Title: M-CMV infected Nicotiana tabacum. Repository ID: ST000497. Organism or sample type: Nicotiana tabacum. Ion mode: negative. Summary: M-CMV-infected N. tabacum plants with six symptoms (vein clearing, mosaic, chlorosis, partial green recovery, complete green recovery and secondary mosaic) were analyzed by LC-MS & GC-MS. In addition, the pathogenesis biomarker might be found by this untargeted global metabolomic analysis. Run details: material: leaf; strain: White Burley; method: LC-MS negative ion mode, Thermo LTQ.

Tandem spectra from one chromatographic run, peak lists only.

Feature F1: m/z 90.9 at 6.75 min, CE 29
[89.9, 10], [90.9, 100]

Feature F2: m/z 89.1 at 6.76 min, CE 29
[87.8, 5], [88.7, 100]

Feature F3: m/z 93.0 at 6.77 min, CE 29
[72.9, 1], [92.7, 100]

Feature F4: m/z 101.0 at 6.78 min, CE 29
[72.8, 1], [82.9, 1], [100.8, 100]

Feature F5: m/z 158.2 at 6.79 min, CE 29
[111.7, 6], [112.9, 3], [114.9, 1], [128.9, 1], [139.0, 3], [158.0, 100]

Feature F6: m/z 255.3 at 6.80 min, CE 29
[144.0, 2], [153.2, 2], [170.8, 4], [181.4, 4], [183.4, 5], [192.3, 3], [193.2, 5], [194.0, 1], [209.2, 4], [211.2, 15], [212.2, 8], [220.3, 3], [225.1, 8], [226.1, 5], [228.9, 2], [231.6, 2], [234.6, 6], [237.2, 31], [238.0, 5], [239.0, 2], [241.1, 3], [243.3, 3], [249.9, 4], [255.2, 100]

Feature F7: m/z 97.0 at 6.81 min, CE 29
[52.7, 3], [96.6, 100]

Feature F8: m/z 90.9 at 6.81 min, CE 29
[71.0, 1], [71.9, 1], [90.8, 100]

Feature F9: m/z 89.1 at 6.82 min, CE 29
[88.8, 100]

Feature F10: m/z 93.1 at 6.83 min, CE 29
[62.0, 1], [92.7, 100]

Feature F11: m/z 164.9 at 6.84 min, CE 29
[59.7, 7], [60.8, 21], [73.1, 5], [73.9, 26], [74.8, 20], [75.9, 11], [83.8, 13], [84.8, 7], [86.8, 14], [89.8, 4], [91.9, 9], [92.9, 31], [99.8, 11], [100.8, 36], [101.9, 46], [102.8, 18], [104.0, 6], [114.9, 5], [116.9, 7], [118.8, 6], [119.9, 25], [120.8, 44], [122.0, 5], [131.9, 16], [132.9, 82], [133.9, 19], [135.0, 8], [135.9, 29], [136.9, 100], [145.9, 12], [146.9, 27], [147.7, 4], [148.9, 78], [150.0, 11], [162.1, 5], [164.9, 36]

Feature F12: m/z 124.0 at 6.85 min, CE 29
[59.7, 7], [61.6, 100], [68.9, 4], [79.6, 54], [81.0, 1], [87.5, 2], [92.1, 8], [92.8, 1], [93.9, 2], [96.9, 7], [103.8, 11], [104.8, 24], [105.8, 9], [107.0, 5], [120.7, 3], [123.8, 90]

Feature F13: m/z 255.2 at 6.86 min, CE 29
[88.9, 1], [96.7, 2], [129.0, 1], [139.8, 1], [143.1, 1], [152.9, 1], [155.0, 1], [160.0, 1], [193.1, 3], [195.3, 4], [207.2, 2], [211.0, 4], [212.1, 2], [222.0, 3], [225.4, 2], [229.0, 2], [233.1, 2], [234.1, 11], [236.1, 1], [237.2, 8], [241.0, 12], [241.9, 2], [246.5, 6], [255.0, 100]

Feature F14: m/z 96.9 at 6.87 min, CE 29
[52.7, 4], [96.8, 100]

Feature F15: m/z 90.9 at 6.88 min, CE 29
[58.9, 1], [90.7, 100]

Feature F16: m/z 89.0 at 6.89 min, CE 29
[75.9, 1], [88.8, 100]

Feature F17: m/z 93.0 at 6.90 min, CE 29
[61.9, 1], [73.0, 1], [73.9, 1], [92.7, 100]

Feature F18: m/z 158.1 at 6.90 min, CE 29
[96.9, 1], [111.7, 13], [112.8, 3], [113.9, 1], [114.9, 1], [139.0, 2], [141.0, 1], [157.9, 100]

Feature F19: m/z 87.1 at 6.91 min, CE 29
[86.7, 100]

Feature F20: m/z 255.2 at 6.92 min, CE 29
[151.3, 2], [178.0, 2], [179.9, 3], [194.4, 2], [200.4, 2], [210.0, 5], [211.0, 11], [219.0, 2], [231.8, 21], [232.9, 4], [235.1, 5], [235.8, 5], [237.2, 37], [238.2, 3], [240.9, 12], [242.1, 10], [242.8, 3], [245.7, 7], [251.5, 8], [255.2, 100]

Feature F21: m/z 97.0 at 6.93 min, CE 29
[52.8, 5], [96.7, 100]

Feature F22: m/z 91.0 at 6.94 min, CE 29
[89.9, 5], [90.7, 100]

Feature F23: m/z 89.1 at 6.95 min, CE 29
[87.7, 6], [88.8, 100]

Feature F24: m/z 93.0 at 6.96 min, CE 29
[74.0, 1], [82.0, 1], [92.8, 100]

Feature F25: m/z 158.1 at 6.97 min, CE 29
[99.0, 1], [111.8, 8], [112.9, 3], [116.0, 1], [138.8, 3], [139.9, 1], [140.9, 1], [158.0, 100]

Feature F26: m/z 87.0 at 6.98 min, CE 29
[85.8, 7], [86.7, 100]

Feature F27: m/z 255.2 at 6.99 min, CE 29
[153.0, 3], [160.8, 2], [166.9, 1], [181.8, 1], [185.3, 3], [193.0, 3], [209.0, 5], [210.3, 4], [211.1, 9], [227.9, 2], [230.0, 1], [231.5, 10], [233.9, 11], [237.1, 52], [237.8, 3], [238.4, 3], [241.0, 5], [241.9, 2], [242.9, 13], [245.4, 3], [246.4, 3], [251.0, 6], [255.3, 100]

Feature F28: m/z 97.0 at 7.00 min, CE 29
[52.8, 3], [96.9, 100]

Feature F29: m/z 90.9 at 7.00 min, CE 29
[70.9, 1], [72.1, 1], [73.0, 1], [90.7, 100]

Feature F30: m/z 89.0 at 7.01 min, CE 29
[58.9, 1], [88.7, 100]

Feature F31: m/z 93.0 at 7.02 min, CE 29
[59.9, 1], [73.0, 1], [92.8, 100]

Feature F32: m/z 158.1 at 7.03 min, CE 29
[110.9, 2], [111.7, 7], [112.8, 4], [115.1, 1], [138.9, 2], [141.0, 1], [158.0, 100]

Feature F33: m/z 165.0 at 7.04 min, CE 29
[54.9, 1], [59.7, 12], [60.8, 10], [73.8, 15], [74.7, 30], [75.8, 16], [86.8, 19], [91.9, 19], [92.9, 36], [94.9, 2], [100.8, 27], [101.8, 50], [102.8, 24], [104.9, 2], [114.8, 9], [116.1, 10], [117.1, 2], [118.0, 7], [119.8, 18], [120.9, 93], [121.8, 9], [124.0, 2], [126.8, 2], [131.7, 20], [132.7, 73], [134.0, 42], [134.8, 16], [135.9, 39], [136.9, 76], [138.0, 4], [142.7, 10], [146.9, 34], [148.7, 100], [149.9, 18], [150.9, 3], [164.9, 38]

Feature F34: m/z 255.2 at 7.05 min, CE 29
[116.0, 3], [183.2, 3], [192.8, 2], [209.0, 5], [210.9, 9], [211.8, 4], [222.0, 3], [226.3, 3], [227.3, 4], [228.1, 5], [236.7, 14], [237.4, 12], [238.2, 8], [240.9, 22], [242.1, 17], [246.2, 10], [252.1, 6], [254.9, 100], [255.6, 5]

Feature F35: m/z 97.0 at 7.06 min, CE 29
[52.8, 4], [96.8, 100]

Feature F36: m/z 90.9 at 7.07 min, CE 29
[70.9, 1], [90.7, 100]

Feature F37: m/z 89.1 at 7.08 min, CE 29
[87.7, 4], [88.7, 100]

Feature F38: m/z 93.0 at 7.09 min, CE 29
[58.9, 1], [60.9, 1], [74.0, 1], [92.7, 100]

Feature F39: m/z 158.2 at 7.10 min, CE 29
[84.9, 1], [96.5, 1], [110.9, 1], [111.9, 11], [112.9, 3], [113.9, 1], [138.9, 3], [141.0, 1], [158.1, 100]

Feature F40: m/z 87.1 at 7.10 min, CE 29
[85.8, 4], [86.8, 100]
